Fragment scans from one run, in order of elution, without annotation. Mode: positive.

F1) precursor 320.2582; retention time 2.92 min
79.058|0.17
110.983|0.12
149.141|0.12
184.075|0.25
187.019|0.12
194.119|0.14
213.905|0.12
292.975|0.13
318.237|0.16
320.258|1.00

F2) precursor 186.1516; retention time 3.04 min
79.057|0.20
81.073|1.00
82.076|0.06
95.090|0.13
105.074|0.14
116.974|0.22
118.972|0.09
123.121|0.05
126.970|0.06
169.126|0.06

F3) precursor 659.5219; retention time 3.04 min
79.058|0.47
81.073|1.00
83.089|0.36
93.073|0.32
95.088|0.61
107.088|0.26
109.105|0.88
155.109|0.32
172.137|0.23
173.121|0.26

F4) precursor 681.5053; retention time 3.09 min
81.022|0.21
86.099|0.12
94.029|0.08
125.003|0.21
136.077|0.07
150.092|0.21
184.075|1.00
194.116|0.22
222.149|0.06
253.112|0.07

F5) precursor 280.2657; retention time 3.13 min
79.057|0.30
81.073|1.00
83.089|0.25
91.057|0.21
93.073|0.17
95.089|0.59
105.073|0.10
109.104|0.17
263.239|0.14
280.266|0.11

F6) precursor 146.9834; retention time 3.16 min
92.063|0.07
100.950|0.12
105.055|0.10
105.073|0.15
106.078|0.10
112.117|0.08
119.088|0.08
122.964|0.07
123.968|1.00
129.056|0.05

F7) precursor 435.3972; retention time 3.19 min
79.056|0.14
81.073|0.14
95.089|0.14
109.104|0.12
119.088|0.09
136.116|0.11
154.125|1.00
155.127|0.11
171.152|0.26
435.402|0.22

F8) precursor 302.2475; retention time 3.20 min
82.069|0.13
82.990|0.08
132.077|0.06
137.136|0.10
196.885|0.08
202.986|0.06
215.030|0.11
238.962|0.08
284.209|0.11
302.248|1.00

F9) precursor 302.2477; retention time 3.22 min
80.052|0.09
121.105|0.12
123.082|0.09
136.991|0.08
172.016|0.09
178.115|0.09
221.000|0.10
230.253|0.06
231.161|0.15
302.245|1.00

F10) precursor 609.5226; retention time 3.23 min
79.057|0.37
81.075|1.00
83.089|0.33
93.074|0.27
95.088|0.71
97.105|0.39
104.114|0.23
105.047|0.22
109.105|0.44
184.075|0.78

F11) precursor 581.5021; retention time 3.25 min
81.074|0.11
86.100|0.19
91.058|0.07
104.108|0.29
114.096|0.07
125.003|0.08
184.076|0.62
302.248|1.00
303.250|0.23
578.422|0.08

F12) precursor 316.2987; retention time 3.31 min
88.078|0.15
97.069|0.05
102.099|0.11
105.070|0.05
158.153|0.05
160.999|0.05
256.266|1.00
257.268|0.13
284.748|0.05
286.116|0.06

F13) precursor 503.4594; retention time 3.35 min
81.072|0.95
84.085|0.23
95.088|0.31
110.064|0.32
123.119|1.00
364.321|0.28
430.371|0.64
431.370|0.30
432.384|0.22
503.459|0.66

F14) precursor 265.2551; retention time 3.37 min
79.057|1.00
81.073|0.97
82.076|0.33
83.090|0.64
93.072|0.64
95.089|0.89
107.089|0.38
109.101|0.48
135.120|0.37
265.257|0.52

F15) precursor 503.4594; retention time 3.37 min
81.073|0.79
84.084|0.25
95.088|0.43
110.062|0.24
123.120|1.00
364.320|0.15
430.366|0.53
431.369|0.19
432.386|0.19
503.459|0.59

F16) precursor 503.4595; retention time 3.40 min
81.073|0.73
84.084|0.13
95.090|0.42
110.064|0.35
123.121|1.00
364.324|0.53
430.370|0.82
431.378|0.14
432.386|0.14
503.458|0.87

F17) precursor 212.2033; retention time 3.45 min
81.074|0.20
116.976|1.00
117.988|0.15
129.994|0.24
160.998|0.16
170.999|0.22
176.002|0.27
188.016|0.18
189.032|0.18
212.205|0.33

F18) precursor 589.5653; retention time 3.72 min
86.100|0.56
98.987|0.06
104.110|0.64
117.076|0.05
125.002|0.60
184.076|1.00
304.267|0.45
305.270|0.21
306.279|0.96
307.283|0.21

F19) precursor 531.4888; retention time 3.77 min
81.073|1.00
84.085|0.12
95.088|0.28
110.063|0.26
123.120|0.89
392.352|0.34
458.401|0.66
459.399|0.21
460.418|0.18
531.490|0.76

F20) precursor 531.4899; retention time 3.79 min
81.073|0.83
84.084|0.34
95.087|0.18
110.062|0.29
123.120|1.00
392.361|0.24
458.402|0.54
459.403|0.12
460.418|0.12
531.488|0.32

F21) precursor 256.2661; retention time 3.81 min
81.077|0.04
84.083|0.06
88.079|0.13
95.086|0.06
102.095|0.11
116.108|0.11
147.119|0.05
156.018|0.06
157.015|0.05
256.266|1.00

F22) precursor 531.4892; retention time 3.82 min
81.073|0.73
82.076|0.16
84.084|0.37
95.089|0.36
123.120|1.00
392.354|0.18
458.401|0.78
459.403|0.23
460.410|0.25
531.490|0.53

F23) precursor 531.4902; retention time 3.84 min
81.072|1.00
84.085|0.30
95.089|0.58
123.119|0.92
124.124|0.19
392.356|0.53
458.403|0.78
459.405|0.27
460.414|0.24
531.492|0.60

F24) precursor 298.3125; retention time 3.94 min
88.077|0.13
95.052|0.05
102.095|0.07
111.123|0.07
133.975|0.06
141.071|0.04
190.102|0.06
240.239|0.06
256.270|0.06
298.314|1.00

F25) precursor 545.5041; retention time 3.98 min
79.056|0.11
81.073|0.79
84.084|0.21
95.086|0.16
110.061|0.20
123.119|1.00
472.416|0.35
473.416|0.12
474.432|0.11
545.506|0.77

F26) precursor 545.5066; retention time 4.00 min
79.058|0.20
81.073|0.85
84.084|0.28
95.088|0.37
97.104|0.12
123.120|1.00
406.373|0.21
472.416|0.39
473.422|0.17
545.508|0.48

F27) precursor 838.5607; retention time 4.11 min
86.100|0.18
91.056|0.01
98.988|0.01
125.003|0.14
184.076|1.00
185.078|0.05
186.081|0.02
792.519|0.01
838.561|0.01

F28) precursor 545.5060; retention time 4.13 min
81.073|1.00
84.084|0.47
95.088|0.25
97.105|0.13
110.063|0.17
123.119|0.91
184.077|0.16
406.367|0.14
472.422|0.26
545.506|0.58

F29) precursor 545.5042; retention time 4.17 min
81.073|1.00
82.076|0.13
84.084|0.30
95.088|0.30
123.120|0.79
184.074|0.21
406.374|0.13
472.416|0.24
474.433|0.15
545.499|0.36

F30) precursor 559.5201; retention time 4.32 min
81.073|1.00
84.083|0.23
95.089|0.59
110.062|0.24
123.119|0.94
420.382|0.32
486.434|0.60
487.439|0.24
488.453|0.23
559.517|0.51

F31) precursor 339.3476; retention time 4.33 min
79.058|0.73
81.073|1.00
83.089|0.99
93.073|0.78
95.089|0.75
97.067|0.51
97.106|0.63
109.105|0.57
128.111|0.51
135.120|0.58

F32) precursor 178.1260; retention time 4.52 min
91.057|1.00
119.043|0.12
178.126|0.11

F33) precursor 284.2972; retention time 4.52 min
79.057|0.18
83.088|0.09
86.102|0.11
95.089|0.15
96.062|0.13
150.993|0.09
172.000|0.11
247.241|0.10
282.280|0.14
284.300|1.00

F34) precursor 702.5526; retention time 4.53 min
82.068|0.14
86.099|0.33
93.072|0.05
125.003|0.29
184.076|1.00
185.077|0.05
238.256|0.12
250.255|0.85
251.259|0.17
268.266|0.08

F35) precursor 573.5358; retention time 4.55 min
79.057|0.15
81.073|0.74
82.068|0.25
84.083|0.29
95.088|0.26
123.119|1.00
208.206|0.22
500.450|0.26
501.456|0.26
573.536|0.78

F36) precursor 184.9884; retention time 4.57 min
116.974|1.00
117.983|0.05
124.088|0.12
126.114|0.10
148.938|0.07
149.098|0.12

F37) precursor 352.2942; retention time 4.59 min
81.062|0.10
82.070|0.41
86.100|0.56
93.075|0.09
95.077|0.08
96.085|0.09
98.987|0.18
125.003|0.69
184.075|1.00
264.271|0.32

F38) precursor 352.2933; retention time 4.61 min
79.058|0.09
81.073|0.09
82.068|0.35
86.100|0.67
98.986|0.16
104.108|0.06
125.003|0.92
184.075|1.00
264.271|0.41
265.274|0.09

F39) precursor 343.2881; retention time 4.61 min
86.099|0.13
108.080|0.14
125.001|0.79
139.119|0.16
184.076|1.00
194.025|0.14
244.196|0.13
264.276|0.57
282.281|0.17
326.133|0.15

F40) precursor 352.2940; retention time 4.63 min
80.052|0.06
81.070|0.06
82.069|0.37
86.100|0.64
98.987|0.26
125.002|0.55
143.010|0.06
184.074|1.00
185.081|0.06
264.271|0.41

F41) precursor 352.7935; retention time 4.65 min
82.068|0.18
86.100|0.52
95.077|0.14
96.085|0.16
98.988|0.28
125.002|0.85
143.012|0.14
184.076|1.00
185.077|0.13
264.271|0.41

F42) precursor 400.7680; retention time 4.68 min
86.101|0.65
121.106|0.18
125.001|0.45
181.055|0.18
184.074|1.00
216.048|0.16
260.017|0.16
261.009|0.20
391.265|0.16
399.241|0.16

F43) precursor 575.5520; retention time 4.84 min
81.073|0.53
84.084|0.17
95.088|0.33
110.063|0.19
123.120|1.00
500.451|0.23
502.462|0.34
559.468|0.18
573.537|0.22
575.555|0.61

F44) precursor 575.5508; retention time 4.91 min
81.072|0.61
83.089|0.15
84.085|0.37
95.088|0.19
123.119|1.00
436.411|0.15
502.459|0.58
503.465|0.16
573.535|0.33
575.555|0.65

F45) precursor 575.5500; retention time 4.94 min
79.058|0.11
81.073|0.79
84.083|0.25
110.064|0.12
123.120|1.00
500.444|0.22
502.463|0.18
503.468|0.19
573.533|0.16
575.552|0.37

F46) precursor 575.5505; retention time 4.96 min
81.073|0.73
82.076|0.14
84.082|0.28
95.088|0.24
123.120|1.00
436.420|0.18
500.450|0.21
502.459|0.34
503.465|0.14
575.550|0.45

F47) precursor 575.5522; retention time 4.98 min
81.073|1.00
83.053|0.12
84.084|0.25
93.070|0.18
95.089|0.38
123.120|0.87
500.441|0.20
501.447|0.14
502.463|0.40
575.552|0.94

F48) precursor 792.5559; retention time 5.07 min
81.073|0.02
83.090|0.02
86.100|0.21
87.102|0.02
91.057|0.02
95.089|0.03
104.110|0.02
125.003|0.17
184.076|1.00
185.077|0.05

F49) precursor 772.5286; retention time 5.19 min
79.056|0.04
81.073|0.05
86.099|0.29
87.102|0.02
93.075|0.03
105.072|0.02
125.002|0.17
184.076|1.00
185.080|0.06
385.273|0.04

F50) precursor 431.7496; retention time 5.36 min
86.099|1.00
98.986|0.24
125.003|0.48
140.987|0.58
142.982|0.34
153.994|0.30
163.019|0.50
167.004|0.31
179.006|0.27
184.077|0.33

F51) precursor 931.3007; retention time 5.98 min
91.056|0.33
119.089|0.58
293.061|0.35
315.082|0.83
355.015|0.35
393.127|0.42
455.084|0.48
457.082|0.32
539.139|0.45
931.290|1.00

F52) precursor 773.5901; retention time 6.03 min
81.073|0.03
86.100|0.20
91.057|0.02
95.088|0.03
125.003|0.16
184.076|1.00
185.080|0.06
264.271|0.04
628.542|0.03
629.543|0.03

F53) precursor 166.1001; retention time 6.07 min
83.065|0.16
84.050|0.15
84.071|0.09
105.046|0.08
107.063|0.06
108.062|0.07
109.078|0.05
124.090|1.00

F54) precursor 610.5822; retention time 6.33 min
79.058|0.14
82.068|0.28
83.090|0.07
93.072|0.07
208.210|0.10
224.240|0.08
236.240|1.00
237.242|0.16
254.249|0.17
255.252|0.07

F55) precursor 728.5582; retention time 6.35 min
79.058|0.11
81.073|0.20
83.088|0.18
86.100|0.45
95.088|0.20
97.105|0.09
125.003|0.35
184.076|1.00
339.290|0.38
340.293|0.10

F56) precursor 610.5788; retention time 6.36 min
82.068|0.35
83.089|0.07
93.072|0.08
96.083|0.10
208.208|0.21
224.240|0.12
236.241|1.00
237.243|0.18
254.250|0.20
592.567|0.10

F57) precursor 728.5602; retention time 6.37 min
79.057|0.13
81.073|0.35
83.088|0.25
86.099|0.39
95.088|0.31
109.104|0.16
125.003|0.28
184.076|1.00
339.292|0.78
340.295|0.13

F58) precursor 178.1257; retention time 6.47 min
85.948|0.11
91.058|1.00
95.899|0.18
96.999|0.18

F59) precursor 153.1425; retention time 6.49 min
93.060|0.05
96.076|0.16
124.089|0.09
125.111|0.14
136.113|0.09
153.142|1.00

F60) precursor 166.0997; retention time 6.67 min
83.062|0.05
84.048|0.18
107.060|0.05
124.089|1.00
125.088|0.03
142.968|0.03
148.090|0.04
149.080|0.02
166.103|0.17

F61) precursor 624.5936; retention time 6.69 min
79.057|0.17
82.068|0.28
91.056|0.10
93.072|0.10
95.090|0.20
236.241|0.74
238.256|0.18
250.254|1.00
251.258|0.17
254.249|0.10

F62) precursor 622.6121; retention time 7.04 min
79.058|0.10
82.068|0.55
83.088|0.10
224.241|0.11
236.240|1.00
237.240|0.11
250.254|0.37
264.269|0.40
265.272|0.08
268.268|0.12

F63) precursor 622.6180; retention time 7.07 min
82.069|0.39
96.083|0.12
236.240|1.00
237.244|0.19
250.256|0.20
251.259|0.08
254.246|0.11
254.280|0.10
264.271|0.23
282.279|0.12

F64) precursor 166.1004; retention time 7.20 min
83.063|0.22
84.047|0.04
124.090|1.00
125.094|0.03
148.084|0.04
166.104|0.17

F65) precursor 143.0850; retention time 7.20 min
80.943|0.05
84.047|0.12
92.951|0.07
98.955|0.08
101.078|0.11
121.968|1.00
124.067|0.03
135.988|0.04

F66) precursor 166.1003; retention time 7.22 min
82.070|0.04
83.063|0.25
84.049|0.15
107.062|0.03
124.089|1.00
125.075|0.03
125.097|0.04
149.088|0.04
150.024|0.03
166.102|0.26

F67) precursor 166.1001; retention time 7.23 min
83.065|0.13
84.048|0.03
96.079|0.03
107.069|0.04
122.098|0.02
124.090|1.00
125.084|0.04
126.099|0.02
148.086|0.05
166.101|0.14

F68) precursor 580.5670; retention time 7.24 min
79.057|0.07
82.068|0.24
208.207|0.11
222.223|0.13
236.241|0.23
250.256|1.00
251.261|0.15
268.270|0.11
282.283|0.15
562.558|0.09

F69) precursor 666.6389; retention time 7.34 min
79.056|0.14
81.074|0.09
82.069|0.30
83.088|0.20
224.240|0.18
236.240|1.00
237.243|0.23
250.255|0.23
254.250|0.18
264.272|0.33

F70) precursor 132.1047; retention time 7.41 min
85.043|0.10
86.101|0.48
97.014|0.33
98.954|0.15
106.016|0.12
121.969|1.00

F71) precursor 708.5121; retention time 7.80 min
147.119|0.20
251.051|0.26
327.080|0.55
383.142|0.54
439.205|0.99
495.267|1.00
496.272|0.28
551.326|0.45
607.393|0.44
663.449|0.24

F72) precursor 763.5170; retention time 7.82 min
83.089|0.02
86.099|0.22
97.078|0.03
98.076|0.03
101.074|0.89
102.077|0.04
104.110|0.02
125.001|0.17
184.075|1.00
185.078|0.06

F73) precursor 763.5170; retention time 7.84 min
86.099|0.16
97.079|0.02
98.075|0.04
101.073|1.00
102.078|0.04
125.002|0.12
184.076|0.54
185.080|0.04
439.207|0.02
760.580|0.02

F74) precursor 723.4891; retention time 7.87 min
327.079|0.82
383.142|0.59
439.205|0.74
495.266|1.00
496.271|0.33
551.329|0.54
607.392|0.41
663.451|0.32
685.437|0.85
686.439|0.32

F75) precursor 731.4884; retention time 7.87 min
86.099|0.26
109.105|0.13
184.075|1.00
251.049|0.13
327.079|0.21
339.289|0.22
383.138|0.18
686.441|0.92
687.446|0.73
688.446|0.19

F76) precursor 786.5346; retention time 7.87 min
86.100|0.19
123.058|0.04
123.093|0.06
124.089|1.00
125.003|0.13
125.088|0.14
184.076|0.82
185.078|0.05
327.077|0.06
439.206|0.06

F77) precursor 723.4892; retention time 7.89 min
251.048|0.32
327.081|0.80
383.143|0.80
439.204|1.00
495.267|0.97
496.270|0.31
551.327|0.49
607.390|0.40
685.438|1.00
686.438|0.35

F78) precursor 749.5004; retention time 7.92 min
83.064|0.33
84.048|0.42
86.099|0.21
87.058|1.00
184.077|0.55
327.079|0.36
383.142|0.46
439.204|0.53
495.267|0.45
551.327|0.21

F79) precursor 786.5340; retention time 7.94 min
83.062|0.04
86.099|0.18
123.094|0.05
124.090|0.59
125.002|0.17
125.087|0.13
184.076|1.00
439.204|0.04
495.263|0.04
605.551|0.03

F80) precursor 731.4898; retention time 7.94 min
81.074|0.21
86.099|0.12
93.070|0.10
125.004|0.11
184.077|1.00
339.290|0.43
495.266|0.11
686.440|0.35
687.446|0.33
688.445|0.13

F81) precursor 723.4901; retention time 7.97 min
251.049|0.31
327.081|0.87
383.142|0.75
439.206|0.88
440.206|0.41
495.267|1.00
496.272|0.37
551.329|0.61
607.389|0.32
685.438|0.91

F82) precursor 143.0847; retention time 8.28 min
80.944|0.02
83.051|0.04
84.047|0.05
85.031|0.03
101.073|0.10
108.944|0.04
110.062|0.04
121.969|1.00
124.048|0.02
131.962|0.11

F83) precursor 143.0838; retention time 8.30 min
80.943|0.03
83.063|0.02
84.046|0.02
98.945|0.04
101.076|0.14
121.968|1.00
131.964|0.13

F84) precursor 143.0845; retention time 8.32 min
80.943|0.02
84.046|0.14
85.030|0.03
98.952|0.05
101.073|0.04
102.078|0.02
121.969|1.00
123.901|0.02
131.964|0.18

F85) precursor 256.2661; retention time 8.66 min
77.008|0.09
81.078|0.18
109.098|0.09
116.108|0.10
120.069|0.12
153.024|0.11
175.113|0.15
199.127|0.09
214.215|0.08
256.263|1.00

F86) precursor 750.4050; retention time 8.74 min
219.095|0.11
236.239|0.15
331.145|0.15
471.153|0.12
693.350|0.30
695.347|0.11
709.381|1.00
710.387|0.51
711.382|0.43
712.381|0.12

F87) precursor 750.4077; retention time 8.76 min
147.119|0.20
236.238|0.13
271.078|0.12
331.148|0.28
333.069|0.14
387.206|0.15
693.346|0.35
709.382|1.00
710.386|0.42
711.374|0.38

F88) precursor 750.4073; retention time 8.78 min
147.119|0.11
331.147|0.20
333.069|0.11
471.153|0.15
693.351|0.33
695.346|0.14
709.385|1.00
710.384|0.32
711.387|0.34
712.381|0.15

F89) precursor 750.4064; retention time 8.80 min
147.121|0.13
331.149|0.12
471.149|0.10
693.350|0.30
694.359|0.21
695.355|0.12
709.384|1.00
710.385|0.51
711.379|0.42
712.380|0.14

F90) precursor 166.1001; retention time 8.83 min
82.068|0.02
83.064|0.18
84.049|0.08
97.078|0.02
111.095|0.02
124.090|1.00
125.072|0.02
125.094|0.04
149.093|0.02
166.101|0.10

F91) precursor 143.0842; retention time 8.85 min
83.062|0.03
84.047|0.05
98.952|0.02
101.075|0.13
103.958|0.07
121.969|1.00
131.964|0.17

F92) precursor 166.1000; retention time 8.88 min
83.063|0.15
84.047|0.11
107.064|0.02
119.086|0.02
120.082|0.03
123.096|0.02
124.090|1.00
125.087|0.03
148.089|0.04
166.099|0.09

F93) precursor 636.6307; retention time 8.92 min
82.068|0.26
84.085|0.07
95.088|0.10
121.106|0.09
236.239|0.08
238.251|0.07
250.255|1.00
251.257|0.33
254.286|0.07
264.268|0.09

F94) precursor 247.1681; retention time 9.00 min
83.064|0.22
107.062|0.11
121.088|0.03
124.090|1.00
125.092|0.05
148.091|0.18
163.104|0.05
165.118|0.05
206.052|0.07
207.145|0.04

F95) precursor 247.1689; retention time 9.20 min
83.063|0.07
107.063|0.15
124.090|1.00
125.074|0.02
125.092|0.02
148.089|0.20
148.152|0.02
165.115|0.07
189.115|0.05
206.145|0.02

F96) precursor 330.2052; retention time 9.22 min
83.064|0.55
107.065|0.19
124.090|1.00
125.094|0.09
148.089|0.45
165.117|0.70
167.103|0.07
189.117|0.13
207.125|0.33
230.142|0.12

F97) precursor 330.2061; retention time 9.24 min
83.064|0.47
107.062|0.09
124.090|1.00
148.090|0.51
149.074|0.09
165.116|0.68
166.101|0.08
166.115|0.08
207.127|0.28
230.141|0.14

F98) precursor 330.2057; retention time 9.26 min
83.064|0.35
107.063|0.13
124.090|1.00
125.076|0.06
148.090|0.71
149.076|0.07
165.117|0.57
207.124|0.11
208.130|0.06
230.143|0.23

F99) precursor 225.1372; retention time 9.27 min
83.933|0.20
84.046|0.46
103.946|0.19
124.089|0.17
125.072|1.00
132.961|0.81
144.085|0.17
155.976|0.56
165.054|0.17
177.960|0.30

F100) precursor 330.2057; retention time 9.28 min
83.064|0.40
107.063|0.12
124.090|1.00
125.074|0.16
148.090|0.75
149.092|0.10
165.119|0.30
189.120|0.09
230.143|0.25
231.127|0.11

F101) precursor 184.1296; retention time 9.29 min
83.064|0.08
84.047|1.00
85.050|0.19
99.094|0.10
101.073|0.23
116.976|0.61
117.978|0.26
124.091|0.55
125.073|0.72
132.965|0.07

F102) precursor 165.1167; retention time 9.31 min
83.063|0.28
107.063|1.00
118.971|0.26
124.089|1.00
125.090|0.13
129.970|0.14
132.071|0.15
136.981|0.30
148.088|0.42
152.955|0.17

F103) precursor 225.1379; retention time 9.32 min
84.047|0.40
85.040|0.14
107.060|0.22
116.974|1.00
117.981|0.35
124.089|0.31
125.076|0.62
132.961|0.50
134.986|0.12
143.961|0.13

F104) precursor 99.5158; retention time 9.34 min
74.943|0.21
88.010|0.83
89.004|0.35
97.015|1.00

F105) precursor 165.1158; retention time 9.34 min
83.053|0.06
84.065|0.06
96.965|0.08
107.063|0.37
111.054|0.08
118.969|0.14
124.089|1.00
132.962|0.06
148.092|0.34
165.114|0.14

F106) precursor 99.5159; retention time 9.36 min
90.950|0.13
92.951|0.37
96.014|0.44
97.012|1.00
97.129|0.07

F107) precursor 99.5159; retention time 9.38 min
74.944|0.13
87.006|0.16
88.006|0.08
89.952|0.09
90.951|0.07
92.951|0.05
97.014|1.00

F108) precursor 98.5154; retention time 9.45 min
84.004|0.11
85.009|0.22
87.006|0.97
88.009|0.49
89.952|0.13
90.950|0.70
92.950|0.07
93.013|0.32
96.013|1.00
97.012|0.47

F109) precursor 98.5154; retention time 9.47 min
75.002|0.48
82.997|0.14
84.006|0.27
86.010|0.39
87.007|0.88
90.951|1.00
92.952|0.17
93.014|0.32
96.013|0.78
97.011|0.17

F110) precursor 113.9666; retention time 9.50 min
90.951|1.00
92.951|0.03
99.010|0.04
100.012|0.02
100.946|0.14
108.015|0.02
108.961|0.41
109.013|0.02
110.962|0.03
113.965|0.02

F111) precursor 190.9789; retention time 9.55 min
89.945|0.13
103.956|0.14
105.966|0.09
120.970|0.13
121.969|1.00
123.975|0.09
126.938|0.10
131.961|0.11
158.969|0.08
160.088|0.09

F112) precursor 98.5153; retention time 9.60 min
78.002|0.05
78.107|0.06
84.006|0.17
86.010|0.05
87.008|1.00
90.951|0.49
93.010|0.06
95.016|0.15
96.012|0.66
97.012|0.11

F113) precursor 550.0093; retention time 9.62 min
74.936|0.56
90.950|0.57
95.013|0.39
115.962|0.79
133.975|1.00
151.984|0.27
247.934|0.32
265.952|0.28
526.994|0.35
545.956|0.38

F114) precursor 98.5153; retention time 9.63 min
78.001|0.05
84.004|0.06
86.010|0.05
87.007|0.77
88.008|0.09
90.951|0.50
96.013|1.00
97.009|0.05

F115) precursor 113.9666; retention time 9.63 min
79.060|0.01
90.951|1.00
91.952|0.04
99.010|0.04
100.947|0.14
108.961|0.38
110.965|0.02
113.968|0.04

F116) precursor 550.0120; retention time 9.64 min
74.937|0.67
92.950|0.43
95.014|0.27
115.963|0.98
133.973|1.00
151.986|0.44
247.933|0.85
266.916|0.26
453.951|0.26
526.999|0.49

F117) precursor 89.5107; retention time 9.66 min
75.500|0.10
84.005|0.30
84.504|1.00
86.510|0.16
87.007|0.74
87.046|0.14

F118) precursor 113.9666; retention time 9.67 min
89.953|0.02
90.951|1.00
91.950|0.01
100.946|0.14
108.961|0.40
110.971|0.01
113.966|0.04

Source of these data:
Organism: Mus musculus
MS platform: maXis
Material: ear tissue
Title: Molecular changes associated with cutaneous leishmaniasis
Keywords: Leishmania major, cutaneous leishmaniasis, footpads, cell culture, parasite
Repository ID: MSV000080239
